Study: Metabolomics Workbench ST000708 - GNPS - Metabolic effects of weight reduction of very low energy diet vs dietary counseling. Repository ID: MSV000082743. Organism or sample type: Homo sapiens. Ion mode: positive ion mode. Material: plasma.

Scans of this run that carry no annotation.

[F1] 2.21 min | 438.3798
(89.0632 35)
(133.0881 165)
(151.0958 35)
(157.0872 47)
(195.1256 65)
(239.1494 171)
(239.1585 58)
(295.1882 80)
(295.2062 64)
(296.1999 509)
(296.2285 105)
(336.2222 34)
(356.2212 53)
(368.2426 36)
(377.1980 136)
(378.2061 607)
(378.2334 109)
(421.3566 999)
(438.3734 876)

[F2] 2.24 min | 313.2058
(91.0553 779)
(149.0232 890)
(205.0834 223)
(205.1079 40)
(239.0789 53)
(277.2093 38)
(295.1962 999)
(296.2102 79)
(313.2045 41)

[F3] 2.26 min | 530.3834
(104.1052 20)
(131.0081 15)
(141.0941 11)
(281.2530 7)
(341.3102 29)
(341.3255 16)
(347.3108 8)
(347.3260 25)
(427.2781 114)
(453.2893 28)
(471.2660 29)
(471.2902 94)
(471.3098 197)
(471.3387 29)
(489.3423 10)
(530.3788 999)

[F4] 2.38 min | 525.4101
(86.0975 36)
(104.1068 213)
(105.1100 49)
(124.9992 53)
(184.0730 999)
(185.0760 288)
(258.1102 31)
(342.3075 57)
(507.3659 617)
(523.7068 58)

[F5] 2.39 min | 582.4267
(104.1068 37)
(184.0720 110)
(300.2907 32)
(441.7691 33)
(506.3584 106)
(524.3730 999)
(582.4274 126)

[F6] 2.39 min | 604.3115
(321.2112 999)
(322.2134 984)
(487.2725 237)
(546.3514 437)
(546.4164 46)
(604.3134 517)

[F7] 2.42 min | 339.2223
(170.9943 47)
(173.0287 60)
(256.1243 49)
(321.2099 999)
(321.2375 81)
(339.2186 117)

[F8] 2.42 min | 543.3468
(86.0977 12)
(104.1062 81)
(124.9987 6)
(162.9458 16)
(192.9585 11)
(240.1035 31)
(247.1727 7)
(265.1723 8)
(290.9587 16)
(319.2160 11)
(323.2222 21)
(341.3033 41)
(447.2094 19)
(459.2157 47)
(459.2320 7)
(472.4183 14)
(483.1897 14)
(503.2469 35)
(504.7735 7)
(504.8052 7)
(506.2898 35)
(506.3616 125)
(506.4079 7)
(507.3629 28)
(508.3282 7)
(513.8058 57)
(541.6170 31)
(543.3439 999)

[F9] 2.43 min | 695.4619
(59.0618 66)
(104.1141 83)
(184.0775 47)
(262.0763 56)
(554.3341 999)
(554.8382 240)
(554.8544 40)
(562.3267 102)
(580.5152 103)
(580.5543 62)
(605.1939 127)
(633.4382 108)
(635.2370 87)
(635.2814 65)
(635.4285 270)
(635.4673 436)
(635.4957 97)
(695.4562 330)

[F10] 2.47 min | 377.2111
(256.9662 279)
(334.1710 70)
(336.1868 999)
(377.2151 110)

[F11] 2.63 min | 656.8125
(525.1782 82)
(527.1876 57)
(581.2422 344)
(582.2663 36)
(583.2467 275)
(584.2433 79)
(637.3057 999)
(638.3124 96)
(639.3148 597)
(640.3156 274)
(654.3323 127)
(656.8120 240)

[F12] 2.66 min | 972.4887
(581.2448 163)
(637.3079 999)
(638.3124 67)
(654.3348 234)
(972.4879 152)

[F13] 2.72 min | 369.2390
(88.1117 86)
(98.9729 45)
(221.0082 30)
(282.1801 17)
(295.1848 157)
(309.2142 538)
(327.0733 55)
(352.1857 19)
(369.2412 999)

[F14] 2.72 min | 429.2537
(295.1964 999)
(309.2117 354)
(327.2180 40)
(369.2263 179)
(369.2639 63)
(383.3324 54)
(429.2530 682)

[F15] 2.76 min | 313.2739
(91.0542 808)
(149.0222 999)
(205.0859 234)
(239.0701 37)
(313.2744 675)

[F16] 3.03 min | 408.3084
(81.0192 115)
(94.0259 36)
(149.0227 259)
(150.0884 64)
(164.1029 64)
(178.1211 68)
(192.1373 53)
(206.1474 35)
(206.1559 35)
(220.1672 44)
(221.1762 746)
(222.1817 68)
(249.1779 31)
(250.1768 957)
(266.1747 316)
(362.3021 297)
(367.2686 32)
(391.2768 75)
(391.2968 70)
(406.2910 264)
(408.3087 999)

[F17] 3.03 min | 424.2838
(237.1498 129)
(239.1497 51)
(322.2221 53)
(323.2274 999)
(341.2292 30)
(364.2530 71)
(383.2505 75)
(407.3371 53)
(422.2889 34)
(424.2845 605)

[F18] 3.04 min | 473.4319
(88.1129 753)
(310.2117 68)
(353.1290 116)
(413.2666 63)
(413.2959 94)
(415.2661 32)
(420.3873 198)
(473.4269 999)

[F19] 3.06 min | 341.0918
(128.0522 22)
(152.0545 134)
(182.0691 27)
(229.0359 135)
(247.0568 47)
(265.0673 32)
(323.2255 435)
(341.0968 999)

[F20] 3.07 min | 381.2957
(135.1048 18)
(154.9304 6)
(172.9463 49)
(172.9782 20)
(197.1271 7)
(215.0043 15)
(238.1252 24)
(260.9573 58)
(276.9892 17)
(321.0027 27)
(323.2237 202)
(339.2181 66)
(363.3350 39)
(381.2971 999)

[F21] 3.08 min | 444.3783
(59.0633 133)
(185.1155 45)
(309.2090 70)
(309.2278 31)
(310.2142 223)
(323.2175 184)
(323.2351 86)
(324.2275 999)
(381.3722 58)
(384.2453 216)
(384.2813 42)
(427.3094 114)
(427.3810 47)
(444.3788 509)

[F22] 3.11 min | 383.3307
(323.2264 999)
(383.3318 529)

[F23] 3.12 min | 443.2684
(309.2096 251)
(323.2261 999)
(383.2499 213)
(443.2680 273)

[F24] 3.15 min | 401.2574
(119.0883 62)
(200.0527 120)
(311.3025 200)
(312.2762 75)
(312.2974 999)
(312.3268 50)
(323.2264 857)
(341.0919 731)
(383.3340 111)

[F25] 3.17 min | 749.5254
(391.2179 51)
(405.2301 38)
(437.2545 61)
(465.2472 251)
(615.4622 162)
(629.4819 399)
(687.2949 31)
(689.4983 999)
(749.5198 708)

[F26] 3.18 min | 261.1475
(54.9896 53)
(71.9560 60)
(83.0017 32)
(98.9772 999)
(99.9816 230)
(141.0099 126)
(159.0353 268)
(160.0329 470)
(201.0692 502)
(243.1983 166)

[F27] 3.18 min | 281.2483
(69.0719 43)
(81.0797 93)
(83.0873 94)
(84.0818 261)
(84.0906 143)
(85.0358 358)
(98.9797 52)
(100.9752 156)
(127.0832 922)
(137.0409 61)
(141.0686 185)
(141.1231 123)
(149.1378 127)
(151.0486 318)
(160.9960 131)
(161.0049 394)
(163.1441 199)
(197.0993 618)
(197.1338 509)
(198.0912 219)
(198.1219 547)
(219.2061 230)
(221.1759 154)
(239.1390 544)
(239.1553 240)
(239.1695 80)
(263.2308 84)
(281.2488 999)

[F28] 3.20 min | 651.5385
(293.2375 33)
(307.2478 106)
(307.2693 31)
(399.2947 231)
(547.2825 27)
(577.4965 37)
(591.4354 19)
(633.5338 15)
(651.5438 999)

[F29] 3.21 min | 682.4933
(324.1829 66)
(324.2076 76)
(327.2915 113)
(338.2029 143)
(398.2314 16)
(430.2491 95)
(608.4475 14)
(664.4833 121)
(664.5374 7)
(682.4926 999)

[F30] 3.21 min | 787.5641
(309.2101 231)
(383.2461 118)
(401.2592 57)
(443.2657 950)
(635.4733 53)
(653.4995 49)
(667.5305 74)
(695.5040 37)
(727.4493 33)
(727.5393 363)
(787.5629 999)

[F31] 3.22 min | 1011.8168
(309.2086 46)
(635.4916 28)
(667.5191 814)
(727.5339 107)
(1011.8104 999)

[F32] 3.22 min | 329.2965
(57.0799 73)
(80.9749 63)
(80.9828 69)
(97.1015 30)
(98.9843 999)
(174.9937 457)
(176.9886 176)
(251.0039 234)
(252.9935 392)
(312.1669 36)
(329.2950 263)

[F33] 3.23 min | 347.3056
(69.0738 44)
(98.9833 110)
(124.1186 59)
(148.0582 48)
(174.9884 47)
(176.0002 53)
(252.9974 63)
(254.0053 42)
(255.2639 247)
(273.2646 66)
(305.1835 232)
(327.3037 48)
(329.2913 999)
(329.3189 48)
(329.9980 161)
(330.0152 145)

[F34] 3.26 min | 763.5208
(184.0818 117)
(309.2077 91)
(383.2383 34)
(401.2377 69)
(401.2522 149)
(599.2209 84)
(616.1862 199)
(635.4750 217)
(653.4926 44)
(653.5167 271)
(703.4355 46)
(727.4987 46)
(727.5336 46)
(727.5599 433)
(745.3511 141)
(763.5226 999)

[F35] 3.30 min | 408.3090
(81.0196 145)
(94.0273 57)
(136.0723 33)
(149.0227 235)
(150.0889 58)
(164.1042 66)
(167.0331 31)
(178.1194 75)
(192.1352 70)
(206.1512 101)
(220.1666 109)
(221.1750 854)
(222.1840 46)
(248.1622 64)
(249.1697 45)
(250.1776 999)
(266.1729 303)
(294.1675 56)
(362.3040 280)
(391.2872 162)
(408.3093 840)

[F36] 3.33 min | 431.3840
(88.1138 30)
(109.1013 40)
(137.0972 34)
(161.0329 36)
(173.1356 246)
(175.1513 13)
(198.1877 67)
(227.1649 14)
(227.1755 29)
(228.1929 130)
(229.2256 15)
(244.1970 60)
(342.9939 53)
(349.2393 102)
(371.3175 74)
(413.3281 19)
(431.3837 999)

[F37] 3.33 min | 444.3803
(59.0628 315)
(185.1161 31)
(309.2099 30)
(310.2127 76)
(315.1845 38)
(324.2278 117)
(384.2399 34)
(427.3070 72)
(427.3727 36)
(427.3925 33)
(444.3805 999)

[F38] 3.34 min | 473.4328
(88.0748 33)
(88.1133 904)
(353.2389 191)
(413.2487 123)
(413.2693 184)
(413.2814 28)
(473.4314 999)

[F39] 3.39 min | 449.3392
(59.0632 382)
(366.1921 36)
(389.2351 58)
(414.3228 22)
(431.3837 17)
(449.3388 999)

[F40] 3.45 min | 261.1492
(54.9878 50)
(82.9991 101)
(98.9754 999)
(99.9794 511)
(101.9481 57)
(107.0766 94)
(108.0493 59)
(138.9988 47)
(139.9986 279)
(140.9612 115)
(141.0042 320)
(141.0394 236)
(157.0126 57)
(157.0586 132)
(158.9965 211)
(159.0326 415)
(159.9892 93)
(159.9980 72)
(160.0345 258)
(200.0605 80)
(200.0724 48)
(200.9348 80)
(200.9729 161)
(201.0608 169)
(201.0953 72)
(219.1255 67)
(220.0688 84)
(244.1201 35)

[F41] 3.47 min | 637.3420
(165.0280 21)
(337.0169 22)
(353.1884 88)
(355.2172 44)
(433.0212 12)
(496.4041 52)
(525.2053 81)
(575.2687 42)
(577.2203 42)
(577.2627 71)
(577.3237 99)
(577.3577 57)
(577.4269 223)
(577.4594 124)
(581.2424 326)
(581.2816 145)
(581.3035 43)
(601.4272 198)
(619.4061 117)
(635.4443 59)
(637.3438 999)

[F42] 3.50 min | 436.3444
(57.0737 35)
(71.0882 34)
(149.0213 752)
(167.0332 151)
(167.0453 115)
(213.9371 100)
(261.1372 76)
(272.0033 39)
(274.9282 65)
(275.1783 39)
(279.1678 106)
(353.1765 33)
(391.2626 50)
(391.2834 599)
(391.3213 69)
(419.3373 84)
(436.3470 999)

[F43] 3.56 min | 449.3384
(59.0624 486)
(153.1248 16)
(279.2320 53)
(297.2458 29)
(366.1906 39)
(366.2231 48)
(389.0287 15)
(389.0748 27)
(389.1581 38)
(389.2514 18)
(431.0897 29)
(431.3530 23)
(431.3816 23)
(449.3388 999)

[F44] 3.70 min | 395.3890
(83.0904 64)
(115.0636 58)
(121.1042 90)
(127.0867 63)
(149.0240 47)
(149.1299 52)
(151.0294 119)
(152.0278 77)
(153.0334 58)
(163.1499 77)
(167.1483 110)
(169.0365 50)
(177.1626 62)
(181.1642 73)
(195.1767 54)
(237.2209 105)
(241.2143 163)
(293.2121 53)
(311.3373 55)
(335.0454 57)
(335.2562 99)
(335.2715 85)
(337.2463 114)
(359.3778 199)
(377.3831 539)
(378.2704 106)
(378.3127 60)
(395.3923 999)

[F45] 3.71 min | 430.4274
(57.0729 35)
(95.0836 33)
(149.1322 48)
(177.1687 63)
(185.1451 45)
(199.1693 44)
(213.1857 31)
(227.2051 55)
(237.2165 32)
(247.2522 43)
(251.2405 40)
(255.2378 48)
(279.2759 49)
(297.2831 49)
(307.2967 44)
(339.3218 31)
(359.3604 93)
(359.3944 48)
(377.3742 355)
(377.4101 69)
(384.3278 49)
(395.3921 999)
(412.2943 34)
(413.3125 62)
(413.3532 115)
(430.4264 143)

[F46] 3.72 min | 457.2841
(292.9270 43)
(323.2271 999)
(337.2422 105)
(345.1575 65)
(379.2562 41)
(397.2792 293)
(401.2331 32)
(457.2848 907)

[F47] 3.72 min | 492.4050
(102.1282 999)
(149.0237 133)
(251.0499 32)
(307.1079 159)
(363.1734 280)
(391.2888 191)
(419.2338 195)
(475.3007 295)
(475.3207 62)
(492.4021 583)

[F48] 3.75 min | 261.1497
(54.9895 33)
(71.9504 56)
(98.9769 999)
(99.9775 186)
(140.0016 208)
(141.0029 331)
(141.0396 156)
(158.9910 316)
(159.0335 207)
(160.0389 291)
(160.0639 55)
(200.0603 31)
(201.0307 62)
(201.0627 62)

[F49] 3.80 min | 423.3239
(88.0737 31)
(88.1122 80)
(123.1139 30)
(127.0841 60)
(156.9446 29)
(196.9403 28)
(198.9808 82)
(214.9862 322)
(214.9993 63)
(257.0137 160)
(257.0510 43)
(258.9864 104)
(259.0167 54)
(268.1700 33)
(304.9016 35)
(316.0090 47)
(322.1329 48)
(340.1566 49)
(340.2204 98)
(363.0390 76)
(363.1058 63)
(363.2524 38)
(363.3479 51)
(392.2849 40)
(405.3343 187)
(405.3676 107)
(406.3358 40)
(423.3207 999)

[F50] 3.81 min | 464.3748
(74.0976 501)
(88.1102 67)
(147.0638 55)
(149.0242 22)
(208.0472 29)
(223.0498 30)
(326.9705 55)
(341.0081 182)
(341.0357 56)
(343.0159 324)
(363.2739 19)
(381.1770 20)
(381.2376 59)
(423.3170 370)
(423.3379 172)
(429.0847 84)
(429.3777 63)
(431.0841 410)
(446.2297 86)
(446.4086 86)
(447.1111 643)
(447.1327 150)
(447.1589 64)
(447.3634 43)
(464.3772 999)

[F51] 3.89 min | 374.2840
(88.1095 47)
(102.1273 12)
(129.1436 9)
(135.1137 18)
(183.1289 10)
(185.1189 26)
(256.9734 18)
(271.9395 19)
(272.9335 184)
(273.2188 6)
(289.2980 13)
(290.2002 20)
(291.1664 65)
(297.0811 7)
(313.9654 27)
(314.0617 41)
(325.3186 69)
(329.0172 14)
(333.1486 56)
(338.3205 7)
(339.2737 28)
(339.3311 7)
(356.9894 29)
(357.1147 36)
(357.1494 29)
(357.2735 36)
(357.3032 131)
(374.2794 999)
